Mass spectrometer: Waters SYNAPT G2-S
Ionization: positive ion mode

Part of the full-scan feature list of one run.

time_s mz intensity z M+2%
401 256.081 7.5e2 - -
401 156.066 5.1e2 - -
401 232.082 4.4e2 - -
401 318.164 4.2e2 - -
401 357.167 4.1e2 - -
402 175.144 7.4e2 - -
402 332.206 6.2e2 - -
402 146.053 4.8e2 - -
402 199.143 4.0e2 - -
403 175.083 7.5e2 - -
403 128.071 7.3e2 - -
403 363.218 5.2e2 - -
403 109.028 4.8e2 - -
403 132.011 4.1e2 - -
405 247.128 1.1e3 - -
405 201.123 9.1e2 - -
405 239.138 6.7e2 - -
405 262.101 5.8e2 - -
405 260.163 4.1e2 - -
406 302.087 1.9e3 - -
406 342.139 1.2e3 1 -
406 393.168 1.0e3 1 -
406 227.091 7.7e2 - -
406 167.070 5.7e2 - -
406 514.534 4.2e2 - -
406 346.123 3.9e2 - -
407 360.149 1.4e3 1 -
407 326.171 1.2e3 - -
407 289.090 6.3e2 - -
408 127.039 1.7e3 1 -
408 280.091 1.3e3 - -
408 296.159 1.2e3 - -
408 210.076 1.0e3 - -
408 133.061 9.4e2 - -
408 324.128 8.4e2 - -
408 212.091 5.2e2 - -
408 244.119 4.4e2 - -
408 272.134 3.8e2 - -
408 140.107 3.8e2 - -
409 109.076 7.7e2 - -
409 303.166 6.7e2 - -
409 125.000 6.6e2 - -
409 126.102 5.9e2 - -
409 610.311 4.6e2 - -
409 356.173 4.5e2 - -
409 118.087 3.9e2 - -
410 184.073 2.1e3 - -
410 233.149 1.7e3 1 -
410 279.133 1.0e3 - -
410 162.076 5.2e2 - -
411 331.160 8.8e2 - -
411 812.441 8.6e2 - -
411 524.235 7.9e2 - -
411 267.468 6.5e2 - -
411 267.725 5.7e2 - -
411 171.096 5.4e2 - -
411 190.017 4.8e2 - -
411 267.548 4.7e2 - -
411 214.070 4.0e2 - -
411 610.322 3.8e2 - -
412 533.259 7.3e2 1 -
412 128.107 7.3e2 - -
412 267.697 6.9e2 - -
412 267.619 6.6e2 - -
412 144.102 6.5e2 - -
412 208.027 6.4e2 - -
412 302.159 6.4e2 - -
412 684.201 5.5e2 - -
412 345.176 5.4e2 - -
412 196.060 4.8e2 - -
413 180.102 9.2e2 - -
413 267.706 7.9e2 - -
413 267.650 6.6e2 - -
413 203.139 6.0e2 - -
413 197.081 5.1e2 - -
413 267.588 4.3e2 - -
413 267.738 4.2e2 - -
413 408.147 4.2e2 - -
414 267.716 7.9e2 - -
414 267.639 6.4e2 - -
414 812.433 6.1e2 1 -
414 147.113 5.0e2 - -
414 297.112 4.0e2 - -
415 267.663 7.4e2 - -
415 267.176 6.1e2 - -
415 276.144 5.5e2 - -
415 267.626 4.4e2 - -
415 197.044 4.2e2 - -
417 330.191 1.0e3 - -
417 644.181 8.2e2 1 -
417 459.196 7.5e2 - -
417 267.631 6.2e2 - -
417 134.096 6.0e2 - -
417 239.138 5.9e2 - -
417 267.602 5.0e2 - -
417 686.242 4.4e2 - -
417 456.206 4.1e2 - -
418 357.212 7.3e2 - -
418 276.122 5.0e2 - -
418 259.097 4.4e2 - -
419 353.133 1.7e3 - -
419 357.166 6.3e2 - -
419 150.059 6.2e2 - -
419 451.122 6.0e2 - -
419 438.195 5.7e2 - -
419 336.163 5.5e2 - -
419 810.424 5.5e2 - -
419 723.188 5.0e2 1 -
419 314.123 4.5e2 - -
419 305.181 3.9e2 - -
420 156.102 1.4e3 - -
420 393.167 1.3e3 1 -
420 275.157 7.4e2 - -
420 336.107 7.0e2 - -
420 204.086 6.7e2 - -
420 279.099 6.7e2 - -
420 286.150 5.9e2 - -
420 260.125 4.4e2 - -
420 276.191 4.0e2 - -
421 262.128 1.4e3 - -
421 644.237 6.8e2 1 -
421 667.225 6.7e2 1 -
421 110.071 4.9e2 - -
421 456.152 4.8e2 - -
421 738.373 4.0e2 - -
421 307.095 3.9e2 - -
421 267.455 3.8e2 - -
422 282.147 7.5e2 - -
422 702.265 7.0e2 - -
422 723.197 5.3e2 1 -
422 487.163 4.0e2 - -
423 685.237 2.1e3 1 -
424 302.159 6.7e2 - -
424 267.733 5.7e2 - -
424 190.017 4.0e2 - -
425 270.141 1.7e3 1 -
425 179.118 1.1e3 - -
425 626.312 1.0e3 1 -
425 267.710 9.2e2 - -
425 174.076 7.8e2 - -
425 208.027 6.8e2 - -
425 267.698 6.6e2 - -
425 267.687 6.4e2 - -
425 160.076 5.8e2 - -
425 282.153 5.8e2 1 -
425 267.722 5.7e2 - -
425 267.622 5.5e2 - -
425 267.592 4.5e2 - -
426 249.123 2.1e3 1 -
426 154.086 1.4e3 - -
426 267.562 8.7e2 - -
426 267.635 8.5e2 - -
426 267.577 8.5e2 - -
426 267.702 7.5e2 - -
426 267.680 6.8e2 - -
426 267.716 6.1e2 - -
426 110.097 5.7e2 - -
426 267.452 5.3e2 - -
426 221.128 4.4e2 - -
426 626.302 4.3e2 - -
427 812.438 1.4e3 1 -
427 267.654 8.5e2 - -
427 327.154 6.5e2 - -
427 164.107 6.5e2 - -
427 267.517 6.0e2 - -
427 267.615 5.4e2 - -
427 267.481 4.8e2 - -
427 177.102 4.3e2 - -
427 242.114 4.3e2 - -
429 644.179 9.2e2 - -
429 451.122 6.6e2 - -
429 354.138 4.1e2 - -
430 256.116 6.1e2 - -
430 283.129 4.7e2 - -
430 159.076 4.4e2 - -
431 340.062 1.2e3 1 -
431 276.118 9.1e2 - -
431 299.149 6.1e2 - -
431 216.086 6.0e2 - -
431 383.201 4.6e2 - -
432 357.165 1.3e3 1 -
432 275.160 1.0e3 - -
432 215.139 6.5e2 - -
432 160.134 4.8e2 - -
433 261.144 1.3e3 1 -
433 456.148 6.2e2 - -
434 229.131 1.5e3 - -
434 304.149 6.5e2 - -
434 247.128 6.0e2 - -
434 230.136 4.7e2 - -
434 380.152 4.3e2 - -
435 296.160 1.3e3 - -
435 659.110 1.2e3 - -
435 360.201 1.1e3 1 -
435 174.040 7.9e2 - -
435 295.129 7.5e2 - -
435 585.284 5.4e2 - -
435 114.066 3.9e2 - -
436 283.127 7.3e2 - -
436 327.094 6.6e2 - -
436 596.302 4.8e2 - -
436 474.162 4.3e2 - -
437 262.103 1.3e3 - -
437 184.097 8.4e2 - -
437 198.076 5.6e2 - -
437 317.172 5.4e2 - -
437 255.106 5.3e2 - -
437 322.149 4.8e2 - -
437 313.051 4.1e2 - -
438 218.113 1.7e3 - -
438 260.148 1.1e3 - -
438 304.137 6.4e2 - -
438 213.123 5.4e2 - -
438 301.139 4.7e2 - -
438 224.093 4.6e2 - -
438 294.099 4.6e2 - -
438 299.154 4.0e2 - -
439 361.171 1.9e3 1 -
439 362.216 1.2e3 - -
439 168.065 1.0e3 - -
439 244.128 7.1e2 - -
439 368.154 6.8e2 - -
439 138.055 6.4e2 - -
439 386.165 5.6e2 - -
439 136.076 4.9e2 - -
439 261.109 4.7e2 - -
439 245.102 3.8e2 - -
439 165.055 3.7e2 - -
441 190.108 1.5e3 - -
441 101.060 1.3e3 - -
441 211.058 1.0e3 - -
441 144.066 9.8e2 - -
441 227.092 7.6e2 - -
441 226.070 4.0e2 - -
441 310.170 3.9e2 - -
442 291.156 1.3e3 - -
442 302.159 1.1e3 - -
442 315.156 3.8e2 - -
443 216.098 7.4e2 - -
443 404.058 6.5e2 - -
443 420.031 5.1e2 - -
443 259.139 4.5e2 - -
443 364.061 4.0e2 - -
443 379.149 3.9e2 - -
444 340.062 1.6e3 - -
444 305.077 1.4e3 - -
444 176.092 1.3e3 - -
444 255.104 4.8e2 - -
444 260.113 4.1e2 - -
445 212.091 6.6e2 - -
445 222.097 4.1e2 - -
446 283.041 1.8e3 - -
446 659.109 1.3e3 1 -
446 370.058 9.7e2 - -
446 162.022 7.8e2 - -
446 297.107 7.5e2 - -
446 330.058 6.1e2 - -
446 237.035 4.8e2 - -
446 369.061 4.6e2 - -
447 290.133 8.6e2 1 -
447 361.086 6.8e2 - -
447 306.154 5.0e2 - -
447 204.098 4.7e2 - -
447 300.156 4.5e2 - -
447 636.082 4.5e2 - -
448 328.138 2.0e3 1 -
448 238.068 1.3e3 - -
448 170.081 1.0e3 - -
448 356.180 1.0e3 - -
448 204.122 9.0e2 - -
448 187.107 4.2e2 - -
448 272.125 3.9e2 - -
449 496.165 1.3e3 - -
449 271.128 1.3e3 - -
449 184.097 1.1e3 - -
449 327.094 9.4e2 - -
449 317.169 5.6e2 - -
449 393.097 4.0e2 - -
449 149.060 3.8e2 - -
449 517.094 3.8e2 - -
450 284.043 2.0e3 - -
450 260.149 1.1e3 - -
450 268.078 9.9e2 - -
450 304.138 9.1e2 - -
450 242.015 6.7e2 - -
450 289.137 6.4e2 - -
450 431.249 5.0e2 - -
450 194.081 3.9e2 - -
450 333.173 3.9e2 - -
451 230.102 2.1e3 - -
451 302.053 1.0e3 - -
451 266.033 8.7e2 - -
452 422.195 1.7e3 1 -
452 144.065 1.2e3 - -
452 226.068 8.7e2 - -
452 404.058 7.2e2 - -
452 270.101 6.1e2 - -
452 240.085 4.0e2 - -
454 291.153 1.7e3 - -
454 290.086 1.6e3 1 -
454 420.031 6.0e2 - -
454 308.095 5.8e2 - -
454 598.282 5.7e2 - -
454 178.050 4.9e2 - -
454 160.040 4.8e2 - -
454 190.089 4.8e2 - -
454 228.053 4.6e2 - -
454 252.020 4.5e2 - -
454 184.060 4.4e2 - -
454 143.082 4.2e2 - -
454 197.043 3.8e2 - -
454 167.034 3.7e2 - -
455 274.058 1.5e3 - -
455 234.097 9.5e2 - -
455 347.156 9.5e2 - -
455 292.160 9.0e2 - -
455 246.107 6.0e2 - -
455 438.240 5.2e2 - -
455 348.089 5.0e2 - -
455 317.095 4.1e2 - -
455 310.163 3.7e2 - -
456 302.160 1.3e3 - -
456 511.249 1.2e3 1 -
456 440.212 1.1e3 1 -
456 265.085 9.6e2 - -
456 568.275 8.9e2 - -
456 312.154 7.1e2 - -
456 408.177 6.7e2 - -
456 177.124 6.3e2 - -
456 338.143 6.2e2 - -
456 277.103 6.1e2 - -
456 315.154 5.8e2 - -
456 303.165 5.6e2 - -
456 301.141 3.9e2 - -
457 212.103 1.5e3 - -
457 344.163 6.6e2 - -
457 300.156 6.2e2 - -
457 197.081 5.5e2 - -
457 246.156 5.5e2 - -
457 541.260 5.3e2 - -
457 140.071 5.2e2 - -
457 288.082 4.8e2 - -
457 152.035 4.6e2 - -
458 256.081 1.5e3 - -
458 344.133 1.4e3 1 -
458 255.062 1.3e3 - -
458 168.102 1.2e3 - -
458 258.097 1.2e3 - -
458 310.175 9.0e2 - -
458 231.068 8.3e2 - -
458 360.070 6.5e2 - -
458 425.239 6.2e2 - -
458 207.065 6.0e2 - -
458 248.093 5.3e2 - -
458 514.532 4.1e2 1 -
459 255.064 1.7e3 - -
459 211.071 1.4e3 - -
459 116.071 1.3e3 - -
459 151.076 1.2e3 - -
459 179.070 8.3e2 - -
459 312.107 7.9e2 - -
459 317.171 7.5e2 - -
459 377.165 6.2e2 - -
459 194.045 4.5e2 - -
459 328.079 4.4e2 - -
460 332.169 2.0e3 - -
460 126.022 6.9e2 - -
460 312.104 6.2e2 - -
460 255.084 6.2e2 - -
460 111.055 4.7e2 - -
460 232.101 4.0e2 - -
460 234.134 3.9e2 - -
461 227.103 9.5e2 - -
461 542.256 6.4e2 - -
461 431.250 4.0e2 - -
461 195.075 3.8e2 - -
461 118.086 3.7e2 - -
462 142.050 1.7e3 - -
462 259.092 1.4e3 1 -
462 270.100 8.2e2 - -
462 102.055 5.2e2 - -
462 170.045 4.6e2 - -
463 266.032 1.5e3 - -
463 302.053 1.2e3 - -
463 439.142 9.1e2 - -
463 171.076 8.6e2 - -
463 278.148 7.1e2 - -
463 124.039 5.1e2 - -
463 301.151 5.0e2 - -
464 360.127 1.8e3 - -
464 408.178 1.0e3 - -
464 365.063 6.3e2 - -
464 197.139 4.8e2 - -
464 378.114 4.5e2 - -
464 127.087 4.3e2 - -
464 354.129 4.2e2 - -
464 320.142 4.2e2 - -
464 203.055 3.7e2 - -
465 213.076 1.9e3 - -
465 568.270 1.1e3 1 -
